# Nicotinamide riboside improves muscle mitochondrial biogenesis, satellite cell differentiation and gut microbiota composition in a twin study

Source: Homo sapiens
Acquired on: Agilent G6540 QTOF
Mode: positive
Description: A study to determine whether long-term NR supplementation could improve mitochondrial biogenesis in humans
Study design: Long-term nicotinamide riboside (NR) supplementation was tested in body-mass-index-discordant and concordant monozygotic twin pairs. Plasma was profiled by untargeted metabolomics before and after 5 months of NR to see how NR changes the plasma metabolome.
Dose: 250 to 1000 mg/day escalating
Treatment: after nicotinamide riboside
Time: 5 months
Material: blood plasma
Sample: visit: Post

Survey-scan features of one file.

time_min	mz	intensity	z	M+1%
0.09	283.174	4.8e2	-	-
0.09	227.212	3.8e2	-	-
0.10	243.208	8.8e2	-	-
0.11	210.160	5.2e2	-	-
0.11	255.206	5.0e2	-	-
0.11	251.153	4.6e2	-	-
0.11	245.196	4.1e2	-	-
0.12	200.165	5.6e2	-	-
0.13	112.039	6.3e2	-	-
0.13	547.398	5.2e2	-	-
0.13	352.325	5.0e2	-	-
0.13	230.177	4.8e2	-	-
0.13	228.230	4.4e2	-	-
0.13	398.372	4.1e2	-	-
0.14	372.346	4.9e2	-	-
0.15	185.129	4.7e2	-	-
0.15	256.264	4.6e2	-	-
0.15	288.252	4.2e2	-	-
0.16	283.177	6.3e2	-	-
0.16	356.075	4.0e2	-	-
0.16	145.074	3.9e2	-	-
0.17	365.344	6.5e2	-	-
0.17	369.347	5.6e2	-	-
0.17	426.365	4.4e2	-	-
0.18	167.118	6.5e2	-	-
0.18	340.261	5.8e2	-	-
0.18	294.207	5.2e2	-	-
0.18	182.134	4.0e2	-	-
0.18	123.056	3.9e2	-	-
0.19	209.160	6.8e2	-	-
0.20	224.131	5.4e2	-	-
0.20	280.236	5.3e2	-	-
0.20	197.129	5.2e2	-	-
0.20	225.195	4.0e2	-	-
0.20	272.258	3.7e2	-	-
0.21	312.157	6.7e2	-	-
0.21	272.231	6.3e2	-	-
0.21	251.156	6.0e2	-	-
0.21	349.293	5.1e2	-	-
0.21	924.008	4.0e2	-	-
0.21	629.504	3.8e2	-	-
0.21	510.394	3.7e2	-	-
0.21	305.267	3.7e2	-	-
0.23	142.098	5.4e2	-	-
0.23	172.956	4.8e2	-	-
0.23	167.154	4.6e2	-	-
0.23	411.350	4.5e2	-	-
0.24	440.378	6.9e2	-	-
0.24	144.138	5.1e2	-	-
0.24	196.145	4.6e2	-	-
0.24	110.059	4.5e2	-	-
0.24	208.133	4.5e2	-	-
0.24	253.190	4.2e2	-	-
0.24	174.127	4.0e2	-	-
0.25	565.568	8.1e2	-	-
0.25	601.471	7.1e2	-	-
0.25	498.404	6.1e2	-	-
0.25	199.180	5.4e2	-	-
0.25	89.060	5.0e2	-	-
0.25	462.320	4.3e2	-	-
0.25	145.077	3.9e2	-	-
0.25	209.202	3.8e2	-	-
0.25	392.291	3.7e2	-	-
0.26	251.187	6.1e2	-	-
0.26	182.984	4.2e2	-	-
0.26	508.545	4.1e2	-	-
0.26	186.123	3.8e2	-	-
0.27	213.147	5.3e2	-	-
0.27	225.159	4.9e2	-	-
0.28	333.300	9.0e2	-	-
0.28	244.264	6.2e2	-	-
0.28	185.127	4.2e2	-	-
0.28	224.174	3.7e2	-	-
0.29	122.080	1.1e3	-	-
0.29	195.147	7.8e2	-	-
0.29	142.122	5.0e2	-	-
0.29	379.326	4.2e2	-	-
0.29	327.200	3.7e2	-	-
0.30	322.282	9.5e2	-	-
0.30	198.159	6.7e2	-	-
0.30	367.376	4.5e2	-	-
0.30	172.097	4.4e2	-	-
0.31	344.230	6.8e2	-	-
0.31	214.181	6.3e2	-	-
0.31	228.231	5.5e2	-	-
0.31	147.983	5.3e2	-	-
0.31	398.375	4.7e2	-	-
0.31	542.429	3.9e2	-	-
0.32	391.287	8.1e2	-	-
0.32	134.096	5.0e2	-	-
0.32	352.316	4.9e2	-	-
0.32	341.133	4.1e2	-	-
0.34	226.180	1.4e3	-	-
0.34	239.148	1.2e3	-	-
0.34	337.144	1.0e3	-	-
0.34	152.117	5.3e2	-	-
0.34	200.167	4.8e2	-	-
0.34	252.205	4.3e2	-	-
0.34	254.149	4.2e2	-	-
0.35	209.166	6.6e2	-	-
0.35	528.434	5.2e2	-	-
0.36	454.370	7.0e2	-	-
0.36	352.323	4.8e2	-	-
0.36	92.933	4.7e2	-	-
0.36	153.101	4.6e2	-	-
0.36	453.346	4.1e2	-	-
0.37	213.143	7.7e2	-	-
0.37	111.055	4.2e2	-	-
0.37	429.342	4.0e2	-	-
0.38	227.171	1.7e3	-	-
0.38	155.118	5.9e2	-	-
0.38	62.929	4.8e2	-	-
0.38	169.133	4.2e2	-	-
0.39	513.421	6.8e2	-	-
0.39	364.307	6.3e2	-	-
0.39	133.075	4.8e2	-	-
0.39	256.175	4.7e2	-	-
0.39	356.076	4.0e2	-	-
0.39	202.179	4.0e2	-	-
0.43	870.751	1.9e3	-	-
0.43	872.770	1.9e3	1	84
0.43	476.300	1.8e3	-	-
0.43	501.396	1.6e3	-	-
0.44	874.781	2.1e3	-	-
0.44	577.333	1.9e3	-	-
0.44	572.453	1.5e3	-	-
0.44	556.367	1.4e3	-	-
0.44	385.349	1.3e3	-	-
0.45	546.307	1.5e3	-	-
0.45	579.335	1.3e3	-	-
0.45	337.142	9.1e2	-	-
0.46	667.334	2.1e3	-	-
0.46	523.432	2.0e3	-	-
0.46	684.354	1.4e3	-	-
0.46	256.227	1.2e3	-	-
0.47	192.175	2.1e3	-	-
0.47	277.216	2.0e3	-	-
0.47	311.222	1.6e3	-	-
0.47	319.285	1.3e3	-	-
0.47	267.172	1.2e3	-	-
0.47	692.361	9.9e2	-	-
0.48	717.408	2.1e3	-	-
0.48	628.500	2.0e3	-	-
0.48	680.343	1.3e3	-	-
0.48	672.525	1.1e3	-	-
0.48	372.347	1.0e3	-	-
0.49	688.517	2.2e3	-	-
0.49	321.242	2.1e3	-	-
0.49	805.459	1.9e3	-	-
0.49	303.232	1.6e3	-	-
0.49	428.338	1.2e3	-	-
0.49	702.535	1.0e3	-	-
0.50	426.236	1.7e3	-	-
0.50	152.108	1.5e3	-	-
0.50	658.325	1.0e3	-	-
0.51	566.283	1.7e3	-	-
0.51	882.434	1.7e3	1	62
0.51	810.412	1.4e3	-	-
0.51	186.149	1.1e3	-	-
0.51	938.461	1.0e3	-	-
0.51	164.144	8.2e2	-	-
0.52	361.199	2.0e3	-	-
0.52	206.191	1.9e3	-	-
0.52	940.472	1.8e3	-	-
0.52	1012.498	1.7e3	1	57
0.52	1070.538	1.7e3	-	-
0.52	754.383	1.6e3	1	41
0.52	638.337	1.5e3	-	-
0.52	923.011	1.4e3	-	-
0.52	1056.521	1.3e3	-	-
0.52	710.360	1.3e3	-	-
0.52	488.268	8.2e2	-	-
0.52	1068.519	7.9e2	-	-
0.52	696.342	7.6e2	-	-
0.52	924.448	7.5e2	-	-
0.53	666.337	2.0e3	-	-
0.53	301.119	1.9e3	-	-
0.53	840.422	1.9e3	-	-
0.53	285.124	1.8e3	-	-
0.53	896.448	1.8e3	-	-
0.53	139.123	1.8e3	-	-
0.53	838.409	1.7e3	-	-
0.53	968.472	1.4e3	1	68
0.53	766.383	1.4e3	-	-
0.53	342.246	1.3e3	-	-
0.53	678.333	1.3e3	-	-
0.53	172.133	1.0e3	-	-
0.53	351.328	7.7e2	-	-
0.53	289.292	6.6e2	-	-
0.54	530.281	1.7e3	-	-
0.54	884.445	1.7e3	1	41
0.54	1200.599	1.4e3	-	-
0.54	826.413	1.2e3	-	-
0.54	726.386	1.1e3	-	-
0.54	825.415	9.6e2	-	-
0.54	125.089	7.4e2	-	-
0.54	1316.646	5.8e2	-	-
0.55	331.191	2.0e3	-	-
0.55	1028.523	2.0e3	1	64
0.55	926.459	1.8e3	1	70
